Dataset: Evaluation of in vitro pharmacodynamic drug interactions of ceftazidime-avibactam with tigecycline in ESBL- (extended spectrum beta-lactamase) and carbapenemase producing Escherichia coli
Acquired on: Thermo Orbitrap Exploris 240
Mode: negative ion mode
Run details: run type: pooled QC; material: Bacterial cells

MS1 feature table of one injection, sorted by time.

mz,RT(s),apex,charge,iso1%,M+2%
359.0978,292,1.1e5,-,-,-
125.9005,292,3.5e5,-,-,-
127.8975,292,1.3e5,-,-,-
179.0383,292,1.1e5,-,-,-
123.9022,293,8.8e5,-,-,-
343.1236,293,1.4e5,-,-,-
171.1027,293,1.0e5,-,-,-
73.0296,294,7.3e5,-,-,-
171.0953,295,1.3e6,-,-,-
170.0880,295,3.4e5,-,-,-
170.1214,295,1.6e5,-,-,-
170.0609,295,1.2e5,-,-,-
255.0696,295,4.2e5,1,6,-
170.0857,295,1.4e5,-,-,-
153.0655,296,1.2e6,1,4,2
170.0958,296,2.6e5,-,-,-
344.0577,296,1.6e5,-,-,-
346.0544,296,1.5e5,-,-,-
363.1735,297,6.1e5,-,-,-
357.1534,297,1.1e5,-,-,-
134.8663,297,7.8e5,-,-,-
252.0951,297,6.1e5,1,7,-
268.0690,297,2.8e5,1,7,8
171.0891,297,1.7e5,-,-,-
136.8634,298,7.1e5,-,-,-
356.1721,298,2.3e5,1,18,-
147.0453,298,1.3e5,-,-,-
379.1475,299,3.3e5,1,9,-
376.1536,299,2.1e5,1,11,-
648.3389,299,1.9e5,-,-,-
169.0887,299,1.6e6,-,-,-
171.0953,299,1.3e6,1,2,-
153.0655,299,1.3e6,-,-,-
165.0753,299,3.6e5,-,-,-
352.0481,299,1.2e5,-,-,-
267.9904,299,1.0e5,-,-,-
271.0435,299,1.0e5,-,-,-
136.8633,300,9.3e5,-,-,-
227.1039,300,5.1e5,1,10,-
305.9559,300,4.9e5,1,9,49
303.9588,300,4.3e5,-,-,-
170.0872,300,3.0e5,-,-,-
330.9780,300,2.1e5,-,-,-
290.0995,300,1.9e5,-,-,-
332.9750,300,1.8e5,1,9,53
309.9516,300,1.2e5,-,-,-
170.0979,302,2.1e5,-,-,-
161.8853,302,1.1e5,-,-,-
170.0882,303,2.4e5,-,-,-
106.0412,304,1.3e6,-,-,-
145.0521,304,1.1e5,-,-,-
61.0182,305,2.0e6,-,-,-
73.0296,305,7.2e5,-,-,-
136.8634,305,6.8e5,-,-,-
159.8871,305,2.9e5,-,-,-
269.2124,305,1.7e5,-,-,-
182.9218,305,1.7e5,-,-,-
330.1859,307,1.4e5,-,-,-
203.9397,307,1.1e5,-,-,-
106.0412,308,9.3e5,-,-,-
73.0296,308,6.8e5,-,-,-
243.0624,309,2.9e5,-,-,-
61.0182,309,2.1e6,-,-,-
201.8484,309,2.7e5,-,-,-
136.1013,310,6.2e5,-,-,-
106.0412,310,5.2e5,-,-,-
312.7314,312,2.1e5,-,-,-
179.0384,312,1.1e5,-,-,-
222.0823,312,2.6e5,-,-,-
321.0575,312,1.0e5,-,-,-
219.1078,313,7.8e5,-,-,-
343.1661,313,2.3e5,-,-,-
314.7291,313,1.5e5,-,-,-
310.7335,313,1.2e5,3,54,-
136.1014,314,8.4e5,-,-,-
235.0817,314,2.8e5,-,-,-
272.9685,314,1.7e5,-,-,-
397.1516,314,1.1e5,-,-,-
313.0667,314,9.8e4,-,-,-
212.0907,314,2.0e5,-,-,-
319.0606,314,1.9e5,-,-,-
290.1813,314,1.7e5,-,-,-
73.0296,315,6.2e5,-,-,-
131.0909,315,3.3e5,-,-,-
297.1984,315,2.9e5,-,-,-
137.1080,315,1.6e5,-,-,-
313.1725,315,1.7e5,-,-,-
270.9716,315,1.6e5,-,-,-
106.0412,316,1.6e6,-,-,-
124.0518,316,1.4e5,-,-,-
132.0570,316,1.1e5,-,-,-
137.1088,316,1.0e5,-,-,-
107.0365,316,1.0e5,-,-,-
145.0523,316,9.9e4,-,-,-
136.8634,317,6.6e5,-,-,-
137.1080,317,1.7e5,-,-,-
164.0580,317,1.1e5,-,-,-
168.8365,319,5.5e5,-,-,-
179.0383,319,1.1e5,-,-,-
61.0182,319,2.1e6,-,-,-
